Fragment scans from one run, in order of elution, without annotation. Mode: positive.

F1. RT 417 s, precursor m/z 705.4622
89.063 | 4; 121.070 | 2; 133.092 | 7; 144.084 | 2; 166.098 | 2; 177.121 | 4; 247.218 | 4; 291.247 | 3; 365.154 | 46; 366.158 | 9; 702.448 | 7; 702.950 | 6; 703.451 | 3; 705.457 | 100

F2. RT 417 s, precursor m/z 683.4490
89.063 | 3; 121.070 | 2; 133.092 | 6; 144.083 | 2; 166.098 | 2; 177.121 | 4; 247.218 | 5; 291.246 | 3; 365.155 | 3; 366.157 | 3; 680.433 | 7; 680.936 | 5; 681.437 | 3; 683.443 | 100

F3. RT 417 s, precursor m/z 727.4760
89.063 | 3; 121.070 | 2; 133.092 | 7; 144.084 | 2; 166.099 | 3; 177.121 | 4; 247.218 | 5; 291.244 | 4; 451.250 | 3; 495.283 | 2; 724.461 | 6; 724.967 | 5; 725.466 | 3; 727.471 | 100

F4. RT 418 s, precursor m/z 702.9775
89.063 | 38; 121.070 | 22; 133.092 | 90; 144.084 | 27; 165.100 | 16; 166.098 | 24; 177.120 | 45; 188.112 | 18; 247.218 | 62; 291.246 | 50; 365.154 | 100; 407.224 | 18; 451.254 | 27; 495.279 | 17

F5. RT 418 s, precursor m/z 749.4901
89.063 | 3; 133.092 | 8; 144.085 | 3; 166.098 | 3; 177.121 | 5; 247.219 | 6; 291.246 | 4; 407.226 | 2; 451.251 | 3; 495.283 | 2; 746.475 | 6; 746.979 | 5; 747.489 | 3; 749.486 | 100

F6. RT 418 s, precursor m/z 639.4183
89.063 | 3; 102.072 | 1; 121.070 | 2; 133.092 | 5; 144.084 | 2; 177.122 | 3; 247.218 | 4; 291.246 | 3; 407.222 | 2; 451.253 | 2; 636.405 | 8; 636.907 | 6; 637.408 | 3; 639.415 | 100

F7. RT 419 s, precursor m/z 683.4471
89.063 | 3; 133.092 | 6; 144.083 | 2; 166.098 | 2; 177.122 | 3; 247.218 | 4; 291.246 | 3; 365.155 | 2; 366.158 | 2; 451.253 | 2; 680.435 | 7; 680.937 | 5; 681.438 | 2; 683.443 | 100

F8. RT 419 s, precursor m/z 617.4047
89.064 | 2; 121.070 | 3; 133.092 | 5; 144.084 | 1; 177.121 | 3; 247.219 | 4; 291.246 | 2; 407.223 | 1; 451.255 | 2; 540.033 | 2; 614.390 | 10; 614.893 | 6; 615.395 | 4; 617.400 | 100

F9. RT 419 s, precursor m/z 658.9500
89.064 | 37; 102.072 | 19; 121.070 | 43; 133.091 | 100; 144.084 | 32; 165.099 | 19; 166.100 | 23; 177.121 | 48; 188.114 | 20; 247.218 | 69; 291.247 | 52; 365.155 | 19; 407.227 | 24; 451.255 | 27

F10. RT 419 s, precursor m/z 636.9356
89.063 | 42; 121.070 | 45; 124.085 | 22; 133.092 | 100; 144.084 | 45; 147.087 | 22; 166.099 | 32; 177.121 | 54; 188.112 | 21; 247.218 | 87; 291.245 | 48; 407.226 | 28; 451.252 | 37; 495.282 | 23

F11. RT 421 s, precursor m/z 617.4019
89.063 | 2; 121.070 | 3; 133.092 | 4; 144.084 | 2; 177.121 | 2; 247.217 | 3; 291.246 | 2; 319.239 | 5; 495.279 | 2; 540.032 | 3; 614.390 | 10; 614.891 | 6; 615.394 | 3; 617.399 | 100

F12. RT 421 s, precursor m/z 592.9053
89.063 | 59; 102.071 | 20; 121.070 | 52; 133.091 | 100; 144.084 | 20; 147.087 | 25; 166.100 | 20; 177.121 | 64; 247.217 | 87; 291.246 | 45; 407.223 | 37; 451.248 | 29; 495.280 | 24; 590.424 | 20

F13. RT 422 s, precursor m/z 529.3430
89.063 | 3; 121.069 | 3; 133.092 | 5; 147.086 | 2; 165.099 | 2; 177.122 | 2; 247.219 | 3; 291.241 | 2; 407.223 | 2; 451.250 | 2; 526.331 | 11; 526.835 | 9; 527.334 | 4; 529.342 | 100

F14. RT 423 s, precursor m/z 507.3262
85.104 | 3; 89.063 | 6; 121.070 | 6; 133.090 | 6; 177.120 | 4; 247.216 | 4; 251.094 | 3; 277.109 | 3; 407.220 | 2; 451.251 | 4; 504.317 | 17; 504.822 | 9; 505.318 | 15; 507.326 | 100

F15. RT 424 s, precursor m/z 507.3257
89.062 | 3; 121.070 | 6; 133.092 | 6; 147.088 | 3; 149.103 | 3; 165.098 | 3; 177.118 | 2; 211.103 | 2; 247.216 | 3; 451.251 | 3; 504.319 | 11; 504.819 | 8; 505.316 | 12; 507.325 | 100

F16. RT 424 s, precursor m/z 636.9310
89.063 | 26; 121.070 | 13; 133.091 | 53; 144.083 | 24; 165.099 | 16; 166.097 | 14; 177.118 | 27; 184.081 | 15; 247.216 | 34; 291.245 | 28; 337.120 | 100; 338.123 | 38; 407.221 | 13; 633.446 | 16

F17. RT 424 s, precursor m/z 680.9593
89.062 | 7; 121.069 | 7; 133.090 | 14; 144.083 | 8; 166.098 | 7; 177.120 | 9; 247.217 | 9; 291.245 | 12; 337.119 | 45; 338.121 | 8; 365.152 | 100; 366.155 | 18; 451.248 | 6; 677.475 | 7

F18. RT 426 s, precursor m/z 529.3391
89.063 | 3; 121.069 | 2; 133.089 | 6; 147.082 | 2; 177.118 | 2; 233.088 | 4; 247.217 | 4; 291.242 | 2; 526.332 | 10; 526.663 | 6; 526.833 | 8; 526.992 | 4; 527.329 | 6; 529.337 | 100

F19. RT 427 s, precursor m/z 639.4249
89.062 | 1; 121.069 | 2; 133.090 | 3; 144.081 | 1; 166.096 | 2; 177.119 | 2; 184.081 | 2; 247.215 | 2; 407.222 | 1; 451.246 | 1; 636.395 | 3; 636.900 | 3; 637.409 | 2; 639.425 | 100

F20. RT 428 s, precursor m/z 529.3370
89.061 | 5; 121.069 | 2; 133.091 | 8; 177.120 | 2; 233.087 | 4; 247.216 | 7; 319.231 | 2; 451.247 | 3; 526.329 | 10; 526.664 | 9; 526.834 | 9; 526.995 | 6; 527.332 | 7; 529.337 | 100

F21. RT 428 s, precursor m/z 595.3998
89.062 | 3; 121.067 | 2; 133.091 | 2; 144.081 | 1; 147.085 | 1; 149.064 | 2; 163.081 | 1; 177.121 | 2; 247.217 | 2; 495.272 | 1; 592.365 | 3; 592.873 | 2; 593.379 | 2; 595.399 | 100

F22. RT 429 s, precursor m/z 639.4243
133.088 | 5; 144.082 | 2; 177.122 | 3; 184.080 | 2; 247.217 | 2; 337.116 | 3; 341.218 | 2; 353.214 | 2; 371.229 | 2; 451.260 | 2; 636.395 | 2; 636.903 | 2; 637.407 | 3; 639.427 | 100

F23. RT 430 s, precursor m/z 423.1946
89.063 | 3; 105.037 | 4; 179.106 | 2; 180.997 | 3; 301.154 | 32; 302.155 | 7; 353.213 | 8; 357.249 | 2; 371.227 | 13; 372.228 | 3; 420.296 | 36; 421.244 | 3; 421.302 | 11; 423.193 | 100

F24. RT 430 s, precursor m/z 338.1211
163.073 | 25; 338.122 | 100

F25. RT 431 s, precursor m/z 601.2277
133.090 | 1; 163.081 | 1; 233.087 | 17; 234.091 | 2; 261.118 | 1; 365.152 | 1; 381.110 | 23; 382.115 | 6; 383.117 | 1; 479.186 | 6; 480.187 | 2; 481.191 | 1; 599.375 | 2; 601.228 | 100

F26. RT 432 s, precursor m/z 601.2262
89.062 | 1; 133.090 | 1; 163.081 | 1; 233.087 | 17; 234.091 | 3; 261.121 | 2; 365.148 | 1; 381.109 | 22; 382.113 | 4; 409.140 | 1; 479.185 | 11; 480.189 | 2; 599.378 | 1; 601.227 | 100

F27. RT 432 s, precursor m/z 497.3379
89.063 | 3; 133.091 | 4; 177.124 | 2; 233.087 | 2; 251.084 | 2; 277.108 | 2; 333.199 | 2; 494.329 | 17; 494.830 | 10; 495.332 | 10; 495.832 | 2; 497.338 | 100

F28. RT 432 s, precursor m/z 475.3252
89.062 | 5; 109.105 | 2; 133.090 | 4; 166.093 | 2; 333.197 | 2; 371.224 | 3; 433.203 | 2; 450.296 | 2; 472.316 | 25; 472.817 | 17; 473.362 | 66; 475.323 | 100

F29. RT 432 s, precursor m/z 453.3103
133.091 | 9; 251.093 | 4; 450.301 | 29; 450.804 | 28; 451.317 | 8; 453.312 | 100

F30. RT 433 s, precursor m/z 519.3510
80.057 | 2; 89.051 | 1; 133.090 | 4; 177.120 | 1; 240.123 | 1; 251.088 | 2; 277.109 | 1; 371.234 | 1; 449.182 | 2; 474.200 | 1; 516.343 | 10; 516.842 | 7; 517.390 | 77; 519.352 | 100

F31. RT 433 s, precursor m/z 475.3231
89.062 | 3; 133.090 | 6; 154.091 | 2; 267.064 | 3; 372.234 | 2; 427.338 | 2; 472.318 | 12; 472.813 | 14; 473.239 | 3; 473.361 | 100; 475.322 | 87

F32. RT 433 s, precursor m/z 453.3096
89.062 | 7; 102.073 | 3; 133.089 | 5; 161.070 | 3; 285.143 | 3; 420.257 | 3; 450.303 | 36; 450.804 | 23; 451.306 | 9; 453.309 | 100

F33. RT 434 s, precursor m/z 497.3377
89.060 | 3; 133.090 | 2; 166.100 | 2; 177.118 | 2; 207.064 | 2; 241.226 | 2; 277.098 | 2; 321.129 | 1; 494.327 | 15; 494.829 | 12; 495.333 | 6; 497.337 | 100

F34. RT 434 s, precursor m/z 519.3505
89.064 | 4; 133.089 | 4; 144.085 | 2; 177.122 | 2; 241.229 | 2; 277.100 | 2; 451.186 | 2; 516.338 | 9; 516.838 | 6; 517.388 | 72; 519.351 | 100

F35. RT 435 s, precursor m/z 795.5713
133.090 | 1; 792.487 | 1; 793.516 | 1; 793.559 | 1; 795.572 | 100

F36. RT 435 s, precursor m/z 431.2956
133.087 | 3; 207.060 | 5; 251.089 | 4; 274.189 | 3; 277.108 | 4; 309.288 | 7; 310.295 | 3; 371.221 | 4; 406.775 | 3; 407.071 | 4; 428.286 | 22; 428.786 | 22; 429.334 | 100; 431.295 | 47

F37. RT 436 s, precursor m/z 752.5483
749.486 | 2; 749.524 | 2; 752.547 | 100

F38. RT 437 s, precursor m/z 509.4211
71.086 | 3; 85.103 | 2; 87.047 | 2; 89.061 | 9; 117.092 | 2; 125.102 | 3; 133.089 | 19; 177.118 | 5; 327.207 | 2; 375.214 | 2; 465.400 | 2; 506.333 | 2; 507.346 | 100

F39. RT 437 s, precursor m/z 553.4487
85.103 | 11; 89.063 | 35; 133.089 | 59; 177.118 | 17; 221.148 | 7; 327.212 | 5; 371.236 | 5; 384.253 | 6; 519.353 | 6; 527.339 | 6; 527.827 | 7; 551.371 | 100; 551.860 | 7; 553.445 | 6

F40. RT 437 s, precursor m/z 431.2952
133.090 | 15; 183.089 | 10; 197.021 | 8; 227.111 | 8; 251.087 | 16; 309.288 | 11; 365.165 | 10; 406.266 | 20; 409.182 | 9; 428.285 | 100; 428.788 | 63; 429.336 | 99; 431.294 | 98

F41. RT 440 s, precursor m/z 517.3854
89.060 | 2; 133.092 | 1; 177.118 | 1; 227.138 | 1; 514.327 | 2; 514.827 | 2; 515.326 | 1; 515.373 | 1; 517.388 | 100

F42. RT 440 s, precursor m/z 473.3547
89.062 | 2; 124.083 | 1; 133.091 | 2; 144.084 | 1; 166.095 | 1; 177.121 | 1; 251.089 | 1; 277.105 | 1; 318.218 | 1; 470.801 | 1; 471.313 | 1; 473.360 | 100

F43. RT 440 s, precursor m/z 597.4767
85.104 | 7; 89.061 | 38; 99.120 | 7; 117.094 | 7; 133.090 | 100; 177.119 | 35; 221.147 | 6; 233.089 | 24; 371.240 | 6; 381.109 | 30; 428.286 | 6; 479.185 | 14; 548.372 | 6; 595.400 | 37

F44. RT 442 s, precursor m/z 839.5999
837.586 | 1; 839.599 | 100

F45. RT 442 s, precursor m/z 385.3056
161.071 | 1; 189.048 | 1; 207.060 | 2; 233.080 | 1; 251.085 | 3; 277.104 | 4; 362.248 | 1; 362.744 | 2; 385.305 | 100

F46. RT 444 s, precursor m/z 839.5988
133.093 | 1; 501.274 | 2; 836.651 | 1; 837.576 | 1; 839.599 | 100

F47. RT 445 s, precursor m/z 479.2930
89.061 | 5; 133.090 | 9; 137.004 | 39; 191.015 | 15; 193.068 | 6; 201.000 | 11; 219.013 | 100; 220.017 | 8; 237.024 | 9; 275.076 | 7; 293.089 | 7; 349.154 | 6; 476.326 | 5; 477.330 | 8

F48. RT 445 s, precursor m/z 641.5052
89.062 | 9; 133.090 | 12; 134.095 | 1; 177.118 | 6; 183.216 | 2; 221.146 | 2; 269.145 | 1; 325.210 | 100; 326.213 | 20; 327.213 | 3; 337.116 | 74; 338.119 | 13; 339.122 | 2; 639.419 | 1

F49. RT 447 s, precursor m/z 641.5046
85.103 | 3; 89.061 | 10; 133.090 | 26; 177.118 | 13; 183.218 | 3; 269.144 | 2; 325.209 | 100; 326.214 | 22; 327.216 | 3; 337.058 | 3; 337.116 | 76; 338.119 | 17; 428.284 | 5; 639.419 | 2

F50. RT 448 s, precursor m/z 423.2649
106.992 | 1; 134.988 | 11; 152.999 | 48; 154.002 | 2; 162.984 | 34; 163.988 | 2; 171.010 | 1; 180.995 | 100; 181.999 | 4; 183.000 | 1; 199.007 | 15; 237.060 | 5; 255.071 | 1; 311.135 | 1

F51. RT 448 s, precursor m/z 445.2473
177.034 | 2; 179.074 | 8; 259.042 | 8; 287.112 | 2; 315.108 | 9; 316.109 | 1; 333.118 | 6; 343.175 | 2; 345.191 | 1; 371.173 | 2; 389.183 | 14; 390.186 | 2; 443.349 | 100; 445.247 | 30

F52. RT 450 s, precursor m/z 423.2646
134.988 | 13; 152.999 | 51; 154.002 | 2; 162.984 | 37; 163.987 | 2; 171.011 | 2; 180.995 | 100; 181.999 | 4; 199.007 | 16; 237.059 | 4; 255.071 | 1

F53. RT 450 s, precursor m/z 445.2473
179.074 | 3; 259.043 | 3; 315.107 | 4; 333.118 | 2; 343.175 | 1; 389.183 | 6; 390.186 | 1; 443.349 | 100; 445.247 | 11

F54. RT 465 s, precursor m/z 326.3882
184.209 | 2; 186.227 | 18; 187.230 | 5; 326.388 | 100

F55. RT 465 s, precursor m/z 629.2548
89.061 | 3; 133.089 | 2; 177.113 | 3; 189.026 | 3; 261.118 | 30; 262.121 | 5; 337.112 | 4; 338.114 | 3; 409.138 | 29; 410.148 | 7; 507.210 | 10; 508.219 | 6; 627.415 | 3; 629.254 | 100

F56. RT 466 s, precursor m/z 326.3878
184.212 | 2; 186.227 | 21; 187.231 | 2; 215.028 | 1; 326.388 | 100

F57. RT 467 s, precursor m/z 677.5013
243.104 | 1; 285.075 | 1; 337.115 | 24; 338.118 | 5; 361.282 | 1; 365.039 | 1; 365.147 | 48; 366.150 | 10; 367.157 | 1; 631.401 | 1; 675.452 | 1; 677.501 | 100

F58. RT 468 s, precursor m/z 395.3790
81.072 | 28; 95.088 | 48; 105.072 | 33; 131.088 | 49; 133.104 | 99; 135.122 | 28; 145.105 | 91; 147.120 | 67; 157.105 | 43; 159.121 | 100; 160.127 | 29; 173.137 | 28; 199.157 | 33; 395.379 | 76

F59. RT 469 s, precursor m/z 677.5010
227.138 | 1; 337.115 | 42; 338.116 | 5; 365.147 | 74; 366.151 | 14; 632.422 | 2; 675.477 | 1; 677.501 | 100

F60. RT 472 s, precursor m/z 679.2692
243.103 | 1; 337.115 | 47; 338.117 | 11; 365.146 | 100; 366.149 | 20; 367.151 | 3; 677.264 | 2; 677.405 | 3; 677.500 | 76

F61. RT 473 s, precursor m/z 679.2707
243.107 | 1; 337.114 | 47; 338.120 | 7; 339.120 | 2; 365.145 | 100; 366.148 | 20; 367.155 | 3; 631.396 | 2; 677.267 | 1; 677.500 | 95

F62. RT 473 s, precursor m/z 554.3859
133.088 | 3; 551.376 | 7; 551.879 | 2; 554.387 | 100

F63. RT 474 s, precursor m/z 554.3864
551.369 | 5; 551.872 | 2; 552.385 | 4; 554.387 | 100

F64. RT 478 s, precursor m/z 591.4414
393.366 | 2; 411.373 | 100; 412.378 | 32; 413.382 | 5; 429.384 | 4; 430.389 | 1; 589.445 | 36; 591.449 | 3

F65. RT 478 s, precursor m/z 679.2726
337.114 | 47; 338.115 | 11; 339.119 | 3; 365.145 | 100; 366.148 | 20; 367.149 | 4; 677.257 | 2; 677.500 | 73

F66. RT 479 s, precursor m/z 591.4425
81.069 | 1; 317.179 | 1; 337.120 | 1; 393.368 | 1; 394.370 | 1; 411.264 | 1; 411.374 | 100; 412.378 | 29; 413.379 | 6; 429.384 | 4; 430.388 | 1; 589.444 | 27; 591.440 | 3

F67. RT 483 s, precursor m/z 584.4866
89.061 | 68; 133.089 | 100; 177.118 | 60; 337.109 | 62; 371.227 | 36

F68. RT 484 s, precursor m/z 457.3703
121.105 | 10; 149.063 | 12; 175.151 | 11; 421.361 | 53; 422.362 | 22; 437.357 | 31; 439.375 | 24; 455.364 | 100

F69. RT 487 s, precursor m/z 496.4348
365.205 | 65; 439.201 | 43; 441.223 | 58; 493.346 | 100; 494.342 | 80

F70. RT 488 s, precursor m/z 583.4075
89.059 | 2; 117.090 | 1; 149.063 | 2; 580.394 | 2; 580.909 | 2; 581.241 | 1; 581.379 | 1; 583.407 | 100

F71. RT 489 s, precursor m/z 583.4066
89.063 | 2; 117.094 | 2; 177.120 | 1; 447.305 | 2; 505.354 | 2; 580.384 | 2; 581.306 | 3; 581.362 | 1; 581.404 | 2; 583.407 | 100

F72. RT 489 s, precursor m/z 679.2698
337.113 | 46; 338.119 | 10; 339.120 | 2; 365.145 | 100; 366.149 | 20; 367.147 | 3; 677.243 | 1; 677.365 | 2; 677.496 | 9

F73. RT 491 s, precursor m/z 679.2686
337.113 | 43; 338.116 | 9; 365.146 | 100; 366.150 | 20; 367.152 | 3; 677.456 | 3

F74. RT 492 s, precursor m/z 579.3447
162.984 | 6; 180.994 | 43; 199.005 | 9; 216.996 | 8; 219.011 | 9; 235.005 | 32; 237.058 | 8; 244.991 | 19; 263.002 | 100; 264.006 | 11; 281.013 | 5; 319.065 | 15; 393.141 | 6; 449.206 | 8

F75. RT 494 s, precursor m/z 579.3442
152.998 | 6; 162.984 | 6; 180.994 | 49; 199.005 | 8; 216.994 | 8; 219.010 | 8; 235.006 | 34; 237.057 | 9; 244.991 | 19; 263.001 | 100; 264.005 | 10; 319.066 | 13; 375.130 | 5; 449.203 | 8

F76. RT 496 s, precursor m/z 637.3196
147.121 | 4; 239.053 | 4; 295.117 | 2; 337.032 | 20; 338.034 | 3; 393.096 | 30; 394.098 | 5; 469.127 | 4; 525.193 | 27; 526.198 | 7; 581.257 | 100; 582.261 | 34; 583.263 | 6; 637.322 | 41

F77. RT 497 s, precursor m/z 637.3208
147.120 | 6; 239.054 | 4; 295.118 | 2; 337.033 | 29; 338.034 | 3; 393.095 | 36; 394.098 | 7; 469.130 | 6; 525.193 | 33; 526.196 | 9; 581.257 | 100; 582.261 | 30; 583.265 | 6; 637.321 | 35

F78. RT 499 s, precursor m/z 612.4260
117.092 | 2; 199.002 | 2; 269.141 | 3; 337.114 | 3; 393.362 | 2; 411.371 | 3; 609.398 | 2; 612.428 | 100

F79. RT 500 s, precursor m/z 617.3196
259.035 | 14; 269.144 | 28; 275.036 | 11; 315.104 | 36; 389.181 | 13; 413.990 | 12; 415.985 | 11; 456.002 | 22; 476.000 | 15; 478.001 | 23; 540.017 | 72; 558.031 | 24; 613.935 | 12; 617.320 | 100

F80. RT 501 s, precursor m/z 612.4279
269.142 | 4; 315.104 | 4; 317.179 | 2; 543.254 | 2; 609.344 | 3; 609.419 | 4; 612.429 | 100

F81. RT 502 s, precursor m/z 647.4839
337.112 | 100; 338.114 | 12; 612.446 | 1; 645.340 | 1; 645.421 | 2; 647.487 | 80

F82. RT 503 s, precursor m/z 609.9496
117.094 | 93; 337.115 | 74; 417.251 | 71; 505.344 | 65; 563.386 | 74; 607.439 | 100

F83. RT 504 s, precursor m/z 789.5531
184.078 | 2; 337.109 | 2; 365.143 | 4; 445.244 | 2; 475.332 | 5; 551.341 | 4; 789.550 | 100

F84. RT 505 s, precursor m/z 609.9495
337.113 | 38; 389.262 | 39; 606.413 | 57; 606.913 | 90; 607.415 | 100

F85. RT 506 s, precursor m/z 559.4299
559.300 | 2; 559.430 | 100

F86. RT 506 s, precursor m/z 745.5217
311.294 | 2; 742.519 | 2; 743.418 | 2; 743.510 | 1; 745.523 | 100

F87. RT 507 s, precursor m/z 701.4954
337.107 | 2; 365.144 | 2; 698.450 | 1; 699.482 | 2; 701.496 | 100

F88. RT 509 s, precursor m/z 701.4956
337.114 | 5; 701.496 | 100

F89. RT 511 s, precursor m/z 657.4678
337.110 | 5; 655.450 | 3; 657.470 | 100

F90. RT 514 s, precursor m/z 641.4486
117.093 | 2; 297.281 | 1; 305.164 | 2; 325.204 | 3; 337.110 | 3; 447.306 | 1; 638.435 | 1; 639.385 | 2; 639.428 | 2; 641.448 | 100

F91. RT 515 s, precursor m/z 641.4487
117.093 | 1; 325.205 | 2; 337.109 | 2; 447.301 | 1; 505.344 | 1; 638.433 | 1; 639.397 | 1; 639.449 | 1; 641.447 | 100

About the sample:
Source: Homo sapiens
Mass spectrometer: maXis
Preparation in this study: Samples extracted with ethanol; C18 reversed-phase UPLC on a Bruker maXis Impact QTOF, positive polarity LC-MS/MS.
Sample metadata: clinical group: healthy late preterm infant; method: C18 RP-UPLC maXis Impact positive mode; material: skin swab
